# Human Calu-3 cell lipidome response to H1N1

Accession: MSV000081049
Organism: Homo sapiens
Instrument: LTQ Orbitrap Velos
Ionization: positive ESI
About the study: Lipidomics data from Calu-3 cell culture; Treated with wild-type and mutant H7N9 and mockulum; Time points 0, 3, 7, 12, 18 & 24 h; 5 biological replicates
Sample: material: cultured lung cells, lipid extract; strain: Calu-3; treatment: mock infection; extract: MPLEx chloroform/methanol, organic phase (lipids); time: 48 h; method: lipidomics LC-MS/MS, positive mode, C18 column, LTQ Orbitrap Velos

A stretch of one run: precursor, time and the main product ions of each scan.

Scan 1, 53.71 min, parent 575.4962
peak_mz	Relative [%]
93.0687	34
95.0844	100
97.1000	51
107.0842	29
109.0998	59
111.1155	23
121.0996	84
123.1153	29
135.1150	75
137.1307	16
149.1304	30
151.1460	7
153.1252	8
163.1458	11
219.2073	9
237.2181	12
265.2488	10
575.4952	18

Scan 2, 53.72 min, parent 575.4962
peak_mz	Relative [%]
123.1189	59
141.1255	15
142.0168	18
151.1925	23
163.1634	28
223.2063	20
237.2662	91
239.2784	15
255.1516	22
263.2451	74
265.3035	82
266.2578	30
293.3455	100
295.3161	22
319.3849	33
323.2646	19
483.8057	28
557.6838	31

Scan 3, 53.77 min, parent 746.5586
peak_mz	Relative [%]
184.0419	100
395.2374	12
711.9752	9

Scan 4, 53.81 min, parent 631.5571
peak_mz	Relative [%]
93.0687	9
95.0844	62
97.1001	20
107.0842	8
109.0998	43
111.1153	8
121.0997	17
123.1153	22
135.1150	13
137.1306	10
147.1150	5
149.1305	5
161.1301	4
175.1458	5
177.1612	5
267.2649	6
291.2648	6
631.5570	100

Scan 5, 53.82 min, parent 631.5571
peak_mz	Relative [%]
151.1235	10
175.1601	11
177.1131	18
189.1333	13
191.0640	18
193.1658	9
239.2360	9
249.2437	32
263.1785	10
267.2074	34
273.2204	41
291.2740	73
293.2289	17
329.3509	12
341.3180	49
347.3650	100
557.6384	35
575.7299	9

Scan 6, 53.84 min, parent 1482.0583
peak_mz	Relative [%]
720.6320	46
721.6737	99
722.5865	100
723.5770	30
735.5961	27
742.5936	16
747.5115	14
758.8506	41
759.8396	93
760.6400	83
761.6874	55
766.3719	12
772.8156	11
773.7363	12
774.7645	20
775.8348	13
792.6571	20
1421.9727	22

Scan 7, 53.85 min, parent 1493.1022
peak_mz	Relative [%]
732.6101	45
733.6416	90
734.6099	59
735.6434	11
746.6773	9
747.6658	14
748.6733	12
758.6548	51
759.6422	100
760.6439	59
761.5909	14
772.6940	8
773.7513	13
774.6072	10
916.7090	6
917.7651	5
943.8282	6
1433.1119	11

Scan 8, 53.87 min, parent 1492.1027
peak_mz	Relative [%]
732.6436	87
733.6391	93
734.6453	19
746.6478	14
747.6476	14
748.6714	4
758.6638	88
759.6511	100
760.6406	24
772.7264	12
773.7045	14
774.7252	5
916.6733	7
941.7172	4
942.7170	7
1432.1167	9
1433.1945	5

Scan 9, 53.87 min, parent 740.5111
peak_mz	Relative [%]
91.0532	7
93.0688	5
95.0844	12
105.0687	6
109.0999	8
119.0841	9
121.0997	5
123.1153	4
131.0839	3
133.0995	7
147.1150	3
184.0708	100
203.1767	10
239.2336	6
313.2698	58
330.2751	6
367.2800	4
599.4949	44

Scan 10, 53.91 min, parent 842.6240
peak_mz	Relative [%]
184.1073	100
500.5944	17
504.5370	44
537.3207	7
556.5516	22
558.3572	27
645.0349	11
673.3397	55
701.0481	57
736.9043	11
755.5050	29
765.6573	22
783.7216	60
784.4006	13
823.8914	91
824.8868	37

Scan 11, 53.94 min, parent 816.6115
peak_mz	Relative [%]
184.1425	100
204.1403	9
265.2317	6
457.3203	11
480.4428	11
554.4950	11
598.4070	3
629.7235	25
631.7585	73
633.5237	21
675.6678	51
676.9244	17
718.6378	41
756.5138	26
757.7557	45
758.6744	26
798.9385	24

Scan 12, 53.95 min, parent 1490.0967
peak_mz	Relative [%]
730.6396	4
731.7590	4
732.5991	78
746.5736	13
758.6185	100
759.6447	5
772.7131	17
784.6835	3
915.6895	7
941.8137	4
1431.2245	4

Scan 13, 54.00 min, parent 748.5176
peak_mz	Relative [%]
184.0296	74
185.1254	35
292.2942	8
390.4714	11
477.3762	4
482.3715	11
580.7560	8
603.0545	14
607.3895	17
623.6924	79
624.6080	100
625.5012	27

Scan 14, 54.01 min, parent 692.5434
peak_mz	Relative [%]
184.1023	100
351.4162	42
353.2584	15
517.6310	32
630.4922	48
656.4281	48

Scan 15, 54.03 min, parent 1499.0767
peak_mz	Relative [%]
690.5768	21
691.5942	18
716.6390	33
732.4938	9
740.7018	12
741.6720	15
742.6274	100
756.6409	13
758.6106	66
759.7503	17
766.5928	10
767.6406	10
772.6644	17
784.6068	29
808.6097	35
809.6647	37
810.7424	8
1441.1595	10

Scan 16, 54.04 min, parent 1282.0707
peak_mz	Relative [%]
504.4306	3
573.1317	23
601.0255	55
701.1628	32
773.1899	31
801.0525	100
819.0348	4
1195.2350	3
1238.0409	4
1263.7743	11
1265.0059	87
1265.7218	4

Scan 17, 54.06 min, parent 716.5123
peak_mz	Relative [%]
184.0686	100
287.2677	14
433.3726	18
504.5475	10
575.6552	100
658.5713	5

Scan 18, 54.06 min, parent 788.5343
peak_mz	Relative [%]
184.0707	100
185.0742	24
186.0750	21
187.0782	5
603.5253	6
729.4739	3

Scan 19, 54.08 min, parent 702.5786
peak_mz	Relative [%]
95.0844	5
124.9985	4
184.0706	100
256.2598	22
266.2803	20
284.2908	34
302.2990	4
504.5030	4
522.5169	49

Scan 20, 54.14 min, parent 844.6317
peak_mz	Relative [%]
184.0287	100
185.0215	24
186.0478	12
264.3116	4
502.6127	5
520.5223	10
562.3477	3
603.8741	4
637.6200	10
645.2128	4
659.6276	26
662.4182	5
746.5228	5
757.4701	4
784.7738	9
785.7117	5
786.6571	12
826.6909	14

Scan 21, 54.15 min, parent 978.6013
peak_mz	Relative [%]
309.3218	10
468.4030	7
481.4428	10
590.5336	9
609.2255	7
619.9746	8
679.6500	7
713.5525	8
722.4137	6
764.8864	10
784.7302	100
794.6389	13
821.3563	5
891.7302	5
918.8956	19
933.0636	6
959.8823	18
960.5503	10

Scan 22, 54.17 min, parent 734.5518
peak_mz	Relative [%]
184.0555	100
185.0435	24
523.6764	7
585.6005	16

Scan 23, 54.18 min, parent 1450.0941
peak_mz	Relative [%]
690.5862	78
691.5956	82
692.6135	16
704.5596	11
705.6193	8
758.5912	86
759.6185	100
760.7124	18
772.6607	12
773.6509	15
873.7312	4
874.7195	7
941.7026	8
942.7344	9
1390.0861	10
1391.0593	4

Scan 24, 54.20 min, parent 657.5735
peak_mz	Relative [%]
91.0532	10
93.0688	28
95.0844	100
97.1000	24
105.0687	8
107.0843	25
109.0999	53
111.1155	11
119.0841	7
121.0997	47
123.1153	18
125.0946	8
133.0993	9
135.1150	35
137.1306	6
147.1149	8
149.1305	14
175.1458	5

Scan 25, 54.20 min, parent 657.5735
peak_mz	Relative [%]
139.0517	18
145.0706	18
163.1754	30
175.1912	17
191.0966	21
203.2505	18
219.1910	16
265.2199	87
291.7038	19
301.3283	53
319.3757	54
321.3174	53
339.2083	79
342.4116	17
343.4213	21
372.3341	17
375.3448	100
583.6108	23

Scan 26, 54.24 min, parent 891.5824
peak_mz	Relative [%]
301.1952	11
527.2696	15
583.4908	24
607.3466	35
631.8317	62
685.5138	16
690.4211	15
705.4729	15
706.7133	43
708.5194	44
709.6305	17
806.7106	54
831.7651	22
832.5637	86
833.6870	34
835.6079	19
856.9071	13
873.6976	100

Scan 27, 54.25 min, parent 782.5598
peak_mz	Relative [%]
166.0363	5
184.0772	100
544.2975	15
598.6447	12
658.7279	18
684.6251	17
720.9778	16
723.6017	91

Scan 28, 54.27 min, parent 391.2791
peak_mz	Relative [%]
166.9964	28
173.1429	57
227.1258	100
279.1749	86
299.2366	42
301.1593	55
307.0939	73
350.2699	89

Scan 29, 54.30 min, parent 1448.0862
peak_mz	Relative [%]
690.5577	77
704.5743	9
758.5872	100
772.6151	12
873.7035	4
941.5891	7
1389.1805	5

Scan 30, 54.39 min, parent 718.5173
peak_mz	Relative [%]
184.0054	100
185.1417	16
344.3417	14
575.8969	10
577.6797	13
650.8210	6
673.4714	12
697.8151	13
703.2478	22
718.5132	90

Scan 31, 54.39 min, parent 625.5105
peak_mz	Relative [%]
91.0531	37
93.0688	28
95.0844	55
97.1000	21
105.0686	29
107.0842	24
109.0998	35
119.0841	42
121.0996	43
131.0838	17
133.0994	29
135.1150	30
147.1148	15
149.1304	16
203.1765	26
265.2489	18
339.2847	100
625.5103	32

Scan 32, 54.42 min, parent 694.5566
peak_mz	Relative [%]
184.0709	100
185.0744	26
186.0751	12

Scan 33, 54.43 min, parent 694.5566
peak_mz	Relative [%]
184.0337	100
185.0638	46
186.0684	17
597.7374	3
652.1339	3

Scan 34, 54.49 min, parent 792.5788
peak_mz	Relative [%]
184.0368	100
184.9943	5
186.0845	3
607.6777	15
651.6096	21

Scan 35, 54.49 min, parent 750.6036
peak_mz	Relative [%]
184.0707	100
185.0743	34
186.0750	32
187.0788	5

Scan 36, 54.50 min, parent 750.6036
peak_mz	Relative [%]
184.1069	100
184.9670	19
186.0736	28
187.0156	11
292.3495	6
375.3669	10
469.3682	23
523.5104	4
574.1243	8
627.7426	4
636.4956	10
652.7159	15
731.8270	35

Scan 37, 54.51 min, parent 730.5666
peak_mz	Relative [%]
184.0442	100
184.9973	8
606.5919	26
615.4048	24
670.4567	52
700.0195	17
711.9089	19

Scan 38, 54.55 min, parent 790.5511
peak_mz	Relative [%]
184.0236	100
480.4347	4
550.3794	18
605.5592	52
649.5751	13
731.5552	5
747.6492	6

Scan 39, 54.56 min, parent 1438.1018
peak_mz	Relative [%]
690.6302	8
691.7914	13
692.6215	100
706.6464	12
746.6006	86
747.6215	13
748.7284	3
760.6226	17
929.6527	12
1379.1025	6

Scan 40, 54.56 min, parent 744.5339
peak_mz	Relative [%]
184.0707	100
185.0742	12
186.0750	3
603.5173	16

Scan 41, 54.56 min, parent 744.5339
peak_mz	Relative [%]
184.0061	100
185.0513	17
504.3224	4
560.6699	3
602.5811	13
603.6122	22
645.7163	4
647.5847	4
684.7092	5
725.6841	6

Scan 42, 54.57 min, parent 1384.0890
peak_mz	Relative [%]
690.6272	5
691.7986	9
692.6253	100
693.5977	10
706.6420	15
875.6658	8

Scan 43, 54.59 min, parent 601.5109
peak_mz	Relative [%]
93.0689	16
95.0845	65
97.1001	20
107.0844	17
109.1000	42
111.1156	12
121.0998	35
123.1154	26
133.0997	9
135.1152	30
137.1308	12
149.1306	18
161.1305	8
163.1463	11
247.2391	10
263.2336	19
265.2494	23
601.5117	100

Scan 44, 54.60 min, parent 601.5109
peak_mz	Relative [%]
135.0705	11
147.1162	7
149.1379	10
161.0837	10
163.1701	11
175.1582	9
177.0903	12
245.2848	14
247.1964	17
249.2513	9
263.2533	61
265.2431	100
301.2258	8
319.2390	83
321.2898	30
509.6006	12
527.4801	27
545.5797	15

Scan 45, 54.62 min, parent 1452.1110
peak_mz	Relative [%]
692.6234	99
693.6217	100
694.6492	18
706.5837	16
707.6301	13
758.5986	66
759.6244	89
760.6378	19
772.6230	14
773.6465	17
774.6360	4
875.6995	4
876.7362	4
941.7026	9
942.7043	11
943.6556	4
1392.0793	9
1393.1155	4

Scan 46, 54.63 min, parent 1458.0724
peak_mz	Relative [%]
575.5582	14
601.5793	24
690.5560	8
691.9751	14
692.6006	100
693.6448	6
706.5583	12
716.5544	56
730.6807	6
742.7030	79
756.6212	9
766.6393	90
767.6544	7
768.6976	25
780.7371	11
875.7438	5
949.6337	12
1399.0808	11

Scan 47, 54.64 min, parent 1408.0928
peak_mz	Relative [%]
690.5978	4
691.7584	4
692.6155	100
706.5854	11
716.5842	74
717.5841	5
730.6346	12
875.7042	5
899.7031	9
1349.1428	4

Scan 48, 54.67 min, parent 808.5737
peak_mz	Relative [%]
184.0508	17
616.7050	4
628.7150	100
630.7333	5
646.7434	51
749.5950	8

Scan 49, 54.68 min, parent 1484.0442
peak_mz	Relative [%]
601.5811	100
692.6043	17
693.6874	10
741.7880	4
742.5977	72
790.7047	7
791.6783	11
792.7830	9

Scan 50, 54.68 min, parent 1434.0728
peak_mz	Relative [%]
691.8501	5
692.6608	72
693.7235	6
706.7347	7
716.6474	68
717.6105	79
718.6300	34
730.6910	12
731.6385	6
732.6357	4
742.7150	100
756.7603	15
875.7209	6
899.8132	4
900.7657	10
925.6660	4
1374.0706	5
1375.1904	10

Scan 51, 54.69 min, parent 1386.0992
peak_mz	Relative [%]
692.6708	83
693.6151	100
694.5857	34
706.5869	12
707.6271	16
708.6346	5
875.6501	6
876.6556	11
877.7180	3
1326.1255	4

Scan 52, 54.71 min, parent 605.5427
peak_mz	Relative [%]
93.0687	5
95.0844	44
97.1000	23
107.0843	6
109.0999	32
111.1155	15
121.0996	19
123.1153	16
135.1150	19
137.1307	8
149.1304	9
151.1460	5
163.1460	3
165.1617	4
247.2387	8
265.2491	20
267.2646	8
605.5422	100

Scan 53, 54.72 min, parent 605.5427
peak_mz	Relative [%]
135.0488	7
149.1304	6
151.1362	5
163.0522	8
247.1537	17
249.2793	9
265.2335	100
266.2747	19
267.2424	40
268.2624	7
321.3717	19
323.3822	6
340.7046	5
341.3353	14
531.6378	20
532.5894	6
549.4874	5
587.3884	6

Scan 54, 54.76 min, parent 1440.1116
peak_mz	Relative [%]
692.6416	92
693.6287	100
694.6222	17
706.6669	10
707.6694	13
746.6580	61
747.6550	70
748.6691	16
760.6744	10
761.6368	16
875.7612	3
876.7601	4
929.7017	8
930.7130	11
1380.1113	8
1381.0782	3

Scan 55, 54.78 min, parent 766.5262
peak_mz	Relative [%]
91.0532	5
93.0688	4
95.0845	8
105.0687	4
107.0843	4
109.1000	5
119.0842	6
121.0997	7
133.0996	5
135.1152	5
184.0709	100
203.1767	9
265.2493	7
330.2751	5
339.2850	49
393.2953	4
625.5104	51

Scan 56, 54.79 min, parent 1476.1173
peak_mz	Relative [%]
690.6478	4
691.6342	5
692.5929	100
706.5638	13
716.5570	10
717.5906	11
718.7233	5
758.6786	10
759.6230	12
784.6281	83
785.5662	7
798.7136	19
967.7101	12
1417.1548	7

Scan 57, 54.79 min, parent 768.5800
peak_mz	Relative [%]
184.0450	17
185.9941	3
450.4138	3
585.5994	22
709.6283	100

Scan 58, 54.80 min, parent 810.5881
peak_mz	Relative [%]
184.0304	100
185.0845	7
625.6602	4
628.7443	4
629.6971	14
630.6328	52
632.6256	4
647.7526	6
648.8019	13
750.5552	3
751.6053	4
792.6556	5

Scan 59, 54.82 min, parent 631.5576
peak_mz	Relative [%]
93.0688	10
95.0844	76
97.0637	9
97.1000	27
107.0841	10
109.0999	48
111.1155	15
121.0996	21
123.1153	24
133.0992	10
135.1151	14
137.1308	10
161.1306	13
267.2644	10
273.2543	10
341.3007	100
395.3102	12
631.5566	84

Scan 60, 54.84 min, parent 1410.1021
peak_mz	Relative [%]
692.6479	100
693.6404	78
694.6440	12
706.6291	12
707.7183	9
716.6281	45
717.6163	55
718.6154	44
730.7131	7
731.6412	12
732.6313	7
875.6610	5
876.6849	4
899.7139	5
900.7012	10
901.7719	4
1350.0957	7
1351.1914	4
